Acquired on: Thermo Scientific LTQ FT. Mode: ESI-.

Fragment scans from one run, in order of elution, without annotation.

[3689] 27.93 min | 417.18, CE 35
mz,intensity
207.02,64
274.89,10
304.00,65
305.03,11
306.03,5
347.80,45
348.83,64
349.89,9
371.02,100
372.03,20

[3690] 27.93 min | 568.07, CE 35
mz,intensity
206.99,18
304.05,16
322.95,3
347.75,100
498.70,4
499.91,6
500.79,6
521.01,3
521.89,7
523.02,7

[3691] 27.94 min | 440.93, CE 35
mz,intensity
160.97,15
162.86,12
218.86,100
219.87,21
220.94,94
286.85,14
288.87,14
372.76,22
373.87,8
394.81,14

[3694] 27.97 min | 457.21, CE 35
mz,intensity
160.99,18
249.00,68
249.98,13
320.83,11
365.89,11
410.37,40
411.05,95
411.90,100
412.81,37
413.87,38

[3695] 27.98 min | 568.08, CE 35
mz,intensity
206.95,20
304.11,14
322.73,5
324.90,4
347.78,100
500.77,12
520.00,4
520.93,11
521.71,11
522.79,5

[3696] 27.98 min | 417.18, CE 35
mz,intensity
207.00,98
208.09,13
274.86,17
303.98,90
305.02,16
347.86,64
348.84,100
349.83,11
371.11,66
372.08,15

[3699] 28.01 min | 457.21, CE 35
mz,intensity
160.95,18
231.19,10
249.11,57
250.03,12
389.06,7
409.97,16
410.97,100
411.94,76
412.81,26
413.84,26

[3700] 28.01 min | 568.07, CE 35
mz,intensity
207.05,16
218.81,5
304.05,12
347.92,100
348.96,2
500.72,6
519.67,3
520.81,8
522.02,8
522.78,3

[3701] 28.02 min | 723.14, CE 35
mz,intensity
592.97,4
647.03,3
652.83,5
653.75,7
654.78,5
674.87,7
676.11,22
676.74,100
677.67,3
694.09,3

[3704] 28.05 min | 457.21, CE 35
mz,intensity
160.85,15
179.02,7
231.16,6
249.08,45
250.09,11
410.00,16
411.02,100
411.91,74
412.79,22
413.88,16

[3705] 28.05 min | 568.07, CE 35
mz,intensity
207.01,18
218.95,6
304.13,14
347.84,100
498.63,8
500.17,4
500.89,9
521.87,13
523.13,9
524.30,4

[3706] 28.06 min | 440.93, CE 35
mz,intensity
160.98,10
162.94,9
218.89,100
220.09,17
220.91,89
286.88,13
288.81,6
372.88,17
395.05,50
396.63,10

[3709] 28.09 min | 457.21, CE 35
mz,intensity
160.87,13
231.19,7
249.10,54
250.15,9
388.99,7
409.96,17
410.96,100
411.85,79
412.74,37
413.90,21

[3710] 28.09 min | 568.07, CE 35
mz,intensity
206.93,18
219.00,7
304.11,17
347.79,100
498.83,6
500.89,5
520.38,5
521.03,6
521.92,8
523.09,12

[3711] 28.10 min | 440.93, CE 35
mz,intensity
161.01,11
218.88,100
220.04,15
220.93,76
286.96,8
288.99,5
370.85,7
372.79,19
395.08,78
396.63,8

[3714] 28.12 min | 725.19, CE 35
mz,intensity
254.99,24
284.00,40
285.09,39
327.05,27
574.99,98
576.06,27
593.09,100
594.16,32
676.71,17
677.79,56

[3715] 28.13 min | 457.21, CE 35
mz,intensity
160.93,16
249.02,61
320.96,17
366.04,18
398.79,11
410.08,27
410.94,91
411.88,100
412.77,43
413.91,26

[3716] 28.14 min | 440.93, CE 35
mz,intensity
160.92,13
162.95,8
218.82,98
220.00,25
220.98,92
286.88,12
372.81,20
394.48,7
395.12,100
396.05,21

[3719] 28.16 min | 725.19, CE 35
mz,intensity
255.12,26
257.11,13
283.96,45
284.99,52
327.07,19
575.03,98
576.09,21
593.10,100
594.07,39
677.85,24

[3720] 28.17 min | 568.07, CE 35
mz,intensity
206.91,19
218.94,5
304.12,19
347.77,100
498.46,4
500.83,9
508.94,3
520.95,11
521.84,9
522.95,7

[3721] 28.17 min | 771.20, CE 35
mz,intensity
659.19,35
701.92,37
702.89,50
712.25,39
723.44,100
724.35,51
725.14,39
738.18,39
748.01,37
760.36,44

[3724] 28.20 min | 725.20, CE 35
mz,intensity
255.01,24
257.02,15
283.97,44
284.97,50
327.07,30
575.03,100
576.16,34
593.12,93
594.08,31
677.83,15

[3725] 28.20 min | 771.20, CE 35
mz,intensity
460.84,27
700.70,28
702.60,48
703.52,31
722.92,100
724.24,99
725.08,65
737.05,52
737.94,50
752.28,38

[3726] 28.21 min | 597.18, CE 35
mz,intensity
357.08,58
358.14,11
386.98,43
388.13,10
417.09,16
459.03,14
476.96,100
478.07,17
488.99,9
579.07,16

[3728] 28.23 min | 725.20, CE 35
mz,intensity
255.01,27
257.01,14
283.84,40
285.00,45
327.03,18
575.04,84
576.15,31
593.10,100
594.07,34
677.80,11

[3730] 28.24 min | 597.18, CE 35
mz,intensity
357.05,53
358.14,11
387.09,41
416.96,18
459.08,15
477.03,100
477.97,20
489.16,11
507.03,9
579.09,17

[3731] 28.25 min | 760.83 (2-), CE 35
mz,intensity
714.79,41
725.19,21
736.82,5
737.64,100

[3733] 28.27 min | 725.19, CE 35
mz,intensity
255.05,21
284.02,36
285.09,46
309.05,11
327.12,23
575.11,93
576.10,26
593.09,100
594.08,29
677.86,12

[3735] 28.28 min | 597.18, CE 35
mz,intensity
357.09,59
358.07,13
387.12,49
417.09,18
459.11,14
476.96,100
478.05,21
489.10,10
507.01,12
578.94,16

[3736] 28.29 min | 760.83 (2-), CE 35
mz,intensity
714.59,29
715.20,12
725.04,12
737.06,3
737.78,100

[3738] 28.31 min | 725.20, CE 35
mz,intensity
255.04,24
283.88,42
284.97,45
309.12,13
327.12,23
575.08,85
576.14,27
593.07,100
594.08,26
677.77,12

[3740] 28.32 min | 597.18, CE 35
mz,intensity
357.09,53
358.12,12
387.07,44
417.05,19
459.10,15
476.97,100
478.02,18
489.06,10
507.04,8
579.00,20

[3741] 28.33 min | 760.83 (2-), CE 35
mz,intensity
714.67,33
715.31,6
725.25,4
737.63,100

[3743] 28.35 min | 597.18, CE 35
mz,intensity
357.04,57
358.02,11
387.01,50
388.05,11
417.14,18
459.08,14
476.96,100
478.09,17
489.11,11
579.05,17

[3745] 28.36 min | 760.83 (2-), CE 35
mz,intensity
714.82,38
737.67,100

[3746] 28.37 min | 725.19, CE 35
mz,intensity
255.08,18
283.94,31
284.91,58
327.07,18
575.05,100
593.08,96
594.08,33
676.88,26
677.81,67
678.87,31

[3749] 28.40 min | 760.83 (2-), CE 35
mz,intensity
714.60,33
715.22,9
737.62,100

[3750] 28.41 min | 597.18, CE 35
mz,intensity
271.06,20
357.04,64
387.06,47
388.18,11
417.17,20
459.12,16
477.00,100
478.12,21
506.92,9
579.01,22

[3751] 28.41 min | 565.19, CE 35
mz,intensity
327.07,65
327.95,10
339.08,100
340.10,19
356.11,12
356.77,47
357.74,6
517.66,6
518.65,24
519.66,7

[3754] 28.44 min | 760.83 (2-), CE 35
mz,intensity
714.58,25
715.20,13
737.65,100

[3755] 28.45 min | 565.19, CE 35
mz,intensity
327.07,53
328.16,14
339.05,100
340.10,17
356.72,42
357.77,5
495.95,4
517.87,6
518.72,21
519.63,6

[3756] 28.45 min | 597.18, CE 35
mz,intensity
271.01,27
357.11,52
358.07,15
387.04,54
460.82,20
477.01,100
478.05,18
528.75,18
550.71,16
579.09,23

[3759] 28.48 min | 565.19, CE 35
mz,intensity
206.96,4
327.14,54
328.13,8
339.10,100
340.24,17
356.61,44
357.74,7
518.55,18
519.57,4
521.02,4

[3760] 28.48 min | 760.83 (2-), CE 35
mz,intensity
714.75,45
737.61,100

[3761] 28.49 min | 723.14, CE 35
mz,intensity
609.04,3
654.33,2
674.95,3
676.76,100

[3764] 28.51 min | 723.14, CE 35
mz,intensity
609.10,4
674.99,4
676.69,100

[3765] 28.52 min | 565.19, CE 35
mz,intensity
327.09,52
328.14,14
339.05,100
340.13,16
356.66,45
357.63,3
505.10,3
518.02,3
518.70,12
519.61,4

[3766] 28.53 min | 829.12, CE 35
mz,intensity
609.05,100
727.94,2
782.81,7

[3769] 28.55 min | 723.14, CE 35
mz,intensity
609.05,4
675.01,3
676.74,100

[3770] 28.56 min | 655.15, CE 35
mz,intensity
563.91,3
595.95,5
596.85,6
601.40,4
607.52,5
608.69,8
632.97,100
633.97,34
634.95,9
636.11,4

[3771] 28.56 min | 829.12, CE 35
mz,intensity
609.06,100
782.82,3

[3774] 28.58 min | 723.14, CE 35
mz,intensity
609.07,4
675.01,2
676.76,100

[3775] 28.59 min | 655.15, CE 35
mz,intensity
586.77,4
595.89,5
596.74,2
597.90,3
601.23,5
607.85,2
632.99,100
634.05,24
635.11,10
636.12,4

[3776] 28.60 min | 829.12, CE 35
mz,intensity
608.98,100
782.87,3

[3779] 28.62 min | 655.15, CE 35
mz,intensity
489.15,3
564.15,3
585.84,3
586.66,2
595.60,4
596.77,4
609.14,2
633.06,100
633.99,34
635.09,9

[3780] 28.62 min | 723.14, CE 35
mz,intensity
609.07,4
674.95,2
676.71,100

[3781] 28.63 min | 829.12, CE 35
mz,intensity
609.09,100
782.85,4

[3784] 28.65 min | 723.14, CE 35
mz,intensity
609.02,4
675.02,3
676.77,100

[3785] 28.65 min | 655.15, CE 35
mz,intensity
488.93,4
585.84,2
586.79,3
596.01,5
596.92,4
607.33,4
632.99,100
634.03,34
635.13,11
636.11,4

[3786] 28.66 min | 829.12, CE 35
mz,intensity
609.01,100
782.98,4

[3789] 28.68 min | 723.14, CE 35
mz,intensity
609.00,5
674.92,3
676.73,100

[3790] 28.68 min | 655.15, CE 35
mz,intensity
585.59,5
587.48,4
595.96,4
596.99,5
607.69,5
609.38,4
632.97,100
634.01,36
634.95,13
636.06,6

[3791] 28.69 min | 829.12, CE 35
mz,intensity
609.06,100
782.90,4

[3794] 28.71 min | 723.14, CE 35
mz,intensity
609.17,4
674.91,3
676.69,100

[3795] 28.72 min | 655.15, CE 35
mz,intensity
467.06,6
585.97,7
587.57,6
596.94,4
607.00,7
607.85,8
609.84,5
633.02,100
634.10,30
635.08,16

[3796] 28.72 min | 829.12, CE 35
mz,intensity
609.06,100
727.98,4
782.07,2
782.88,3

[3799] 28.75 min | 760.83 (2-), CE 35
mz,intensity
714.77,37
737.60,100

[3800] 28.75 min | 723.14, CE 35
mz,intensity
609.14,4
652.70,2
653.90,2
675.05,3
676.74,100

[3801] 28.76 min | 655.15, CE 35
mz,intensity
585.83,12
586.94,19
595.23,15
596.02,15
597.07,11
601.23,11
607.98,21
608.69,17
633.05,100
634.04,28

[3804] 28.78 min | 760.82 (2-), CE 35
mz,intensity
714.77,41
737.63,100

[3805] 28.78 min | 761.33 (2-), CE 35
mz,intensity
714.86,35
737.69,100
738.65,2

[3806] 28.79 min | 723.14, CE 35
mz,intensity
609.25,4
610.17,3
654.03,5
654.86,2
674.82,5
676.20,17
676.82,100
679.07,2

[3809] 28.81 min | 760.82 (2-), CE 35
mz,intensity
714.80,39
737.63,100

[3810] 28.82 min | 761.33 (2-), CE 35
mz,intensity
714.86,36
737.68,100
738.72,2

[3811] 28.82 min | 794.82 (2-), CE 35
mz,intensity
659.15,15
746.93,9
747.88,8
749.36,5
769.33,7
770.08,16
770.81,7
775.29,5
1430.36,100
1431.20,5

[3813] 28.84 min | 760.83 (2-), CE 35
mz,intensity
714.82,42
737.63,100

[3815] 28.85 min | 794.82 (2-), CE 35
mz,intensity
659.25,14
726.94,5
746.73,5
747.79,9
749.40,6
769.86,31
775.11,15
776.34,9
1430.33,100
1431.45,8

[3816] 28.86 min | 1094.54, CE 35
mz,intensity
1048.26,100

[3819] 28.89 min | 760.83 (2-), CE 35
mz,intensity
714.62,31
715.26,11
737.63,100

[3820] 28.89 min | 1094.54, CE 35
mz,intensity
1048.29,100

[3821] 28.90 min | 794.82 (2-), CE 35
mz,intensity
659.32,72
724.56,13
725.73,15
727.12,17
747.75,19
748.93,22
749.54,17
770.17,18
775.23,40
1430.45,100

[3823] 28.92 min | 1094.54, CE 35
mz,intensity
1048.26,100

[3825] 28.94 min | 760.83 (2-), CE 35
mz,intensity
713.98,3
714.84,59
737.46,100
738.10,35

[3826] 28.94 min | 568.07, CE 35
mz,intensity
207.04,12
303.97,11
347.84,100
432.23,6
500.05,9
500.86,10
520.26,5
520.98,16
521.93,16
523.00,6

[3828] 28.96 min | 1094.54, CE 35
mz,intensity
1048.28,100

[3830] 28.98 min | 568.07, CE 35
mz,intensity
206.93,22
304.00,28
347.28,20
347.94,100
498.80,12
500.00,27
500.82,10
520.88,25
521.81,26
523.02,11

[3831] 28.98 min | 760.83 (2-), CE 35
mz,intensity
693.07,3
712.89,4
713.76,5
714.81,48
716.18,2
737.06,8
737.66,100

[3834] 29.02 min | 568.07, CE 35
mz,intensity
207.08,22
304.11,16
322.85,5
347.87,100
500.02,17
500.99,8
521.01,20
521.96,14
522.85,11
548.62,5

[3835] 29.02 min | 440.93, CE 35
mz,intensity
160.98,11
162.92,10
217.11,25
218.76,100
219.78,16
220.92,97
286.88,10
372.71,20
394.96,8
396.94,7

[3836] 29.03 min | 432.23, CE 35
mz,intensity
304.16,45
347.90,38
348.91,35
362.84,29
363.95,34
364.77,100
384.90,45
385.85,33
386.80,53
414.19,47

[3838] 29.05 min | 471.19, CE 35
mz,intensity
262.98,90
264.05,19
304.99,6
309.07,2
364.46,3
379.96,2
424.73,100
425.82,18
426.98,2
452.80,2

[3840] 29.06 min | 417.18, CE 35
mz,intensity
206.95,100
207.96,16
274.94,15
304.04,85
305.07,18
306.10,8
347.83,64
348.81,98
349.84,15
380.03,8

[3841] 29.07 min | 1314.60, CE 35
mz,intensity
1266.30,100
1267.33,59
1268.35,16

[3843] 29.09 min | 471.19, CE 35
mz,intensity
263.07,100
264.11,11
305.00,6
364.69,3
379.97,3
424.76,87
425.82,13

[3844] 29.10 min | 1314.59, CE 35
mz,intensity
1266.35,100
1267.27,60
1268.42,23

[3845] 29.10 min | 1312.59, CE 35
mz,intensity
1266.24,100

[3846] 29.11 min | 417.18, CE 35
mz,intensity
207.04,100
207.95,15
274.86,16
304.02,95
305.07,16
347.84,63
348.85,95
349.83,19
372.90,9
380.02,7

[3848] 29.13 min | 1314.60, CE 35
mz,intensity
1266.31,100
1267.28,57
1268.25,43

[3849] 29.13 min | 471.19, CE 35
mz,intensity
219.03,2
263.00,100
264.13,14
304.99,8
308.71,3
364.45,4
424.73,90
425.80,12

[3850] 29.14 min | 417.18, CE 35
mz,intensity
206.95,100
207.99,12
274.95,14
304.11,99
305.17,12
347.80,68
348.81,98
349.90,14
372.95,7
379.97,6

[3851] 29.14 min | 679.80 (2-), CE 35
mz,intensity
631.92,4
655.66,48
656.68,100
1106.23,3
1135.86,3
1266.28,11
1267.25,9
1268.32,33
1269.31,17
1314.33,3

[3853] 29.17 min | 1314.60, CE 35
mz,intensity
1266.29,100
1267.33,61
1268.37,55

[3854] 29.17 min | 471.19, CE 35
mz,intensity
263.01,100
264.05,14
305.02,5
308.85,3
364.74,4
424.82,77
425.80,10

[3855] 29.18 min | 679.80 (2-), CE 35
mz,intensity
653.35,2
655.67,27
656.62,100
657.69,2
1266.30,7
1267.51,8
1268.38,24
1269.27,14
1314.11,3

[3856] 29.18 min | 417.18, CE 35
mz,intensity
206.98,99
208.07,9
274.91,14
304.01,93
305.05,20
347.85,62
348.89,100
349.94,12
373.00,9
379.87,5

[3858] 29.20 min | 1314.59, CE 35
mz,intensity
1266.33,55
1267.51,49
1268.37,100

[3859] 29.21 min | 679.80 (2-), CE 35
mz,intensity
655.70,16
656.62,100
657.93,3
659.05,3
1136.36,4
1266.18,4
1267.62,5
1268.37,31
1269.28,13
1314.09,5

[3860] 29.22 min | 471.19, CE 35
mz,intensity
219.18,2
263.00,100
264.06,10
304.94,7
308.78,3
364.67,5
424.77,92
425.84,8

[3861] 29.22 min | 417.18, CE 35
mz,intensity
206.97,88
208.05,10
274.93,16
304.07,81
305.05,13
306.15,8
347.87,60
348.86,100
349.89,16
372.99,12

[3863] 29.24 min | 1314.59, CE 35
mz,intensity
1266.30,23
1267.52,21
1268.30,100

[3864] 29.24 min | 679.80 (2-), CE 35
mz,intensity
656.44,100
657.10,39
658.73,4
1106.28,3
1136.23,3
1267.77,11
1268.37,42
1269.32,19
1314.05,6
1315.07,3

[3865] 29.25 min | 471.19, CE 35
mz,intensity
263.01,100
264.16,13
305.09,6
308.91,3
364.76,4
424.75,94
425.89,16

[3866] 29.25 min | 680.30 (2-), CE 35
mz,intensity
655.93,7
656.79,100
658.56,2
1136.24,4
1267.71,3
1268.36,23
1269.32,12
1270.38,4
1314.02,4
1315.03,3

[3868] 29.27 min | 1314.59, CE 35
mz,intensity
1266.28,7
1267.75,22
1268.36,100

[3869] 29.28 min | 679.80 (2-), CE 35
mz,intensity
655.65,3
656.69,100
657.74,2
659.03,2
1136.51,2
1268.33,37
1269.46,14
1314.16,4
1315.11,2

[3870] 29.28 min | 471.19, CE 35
mz,intensity
262.99,100
264.09,13
304.94,6
308.80,3
364.75,4
424.75,89
425.87,10

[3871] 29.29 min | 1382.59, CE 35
mz,intensity
1268.51,5
1290.36,2
1334.21,13
1335.51,14
1336.16,100

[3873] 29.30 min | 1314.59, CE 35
mz,intensity
1266.33,2
1268.28,100
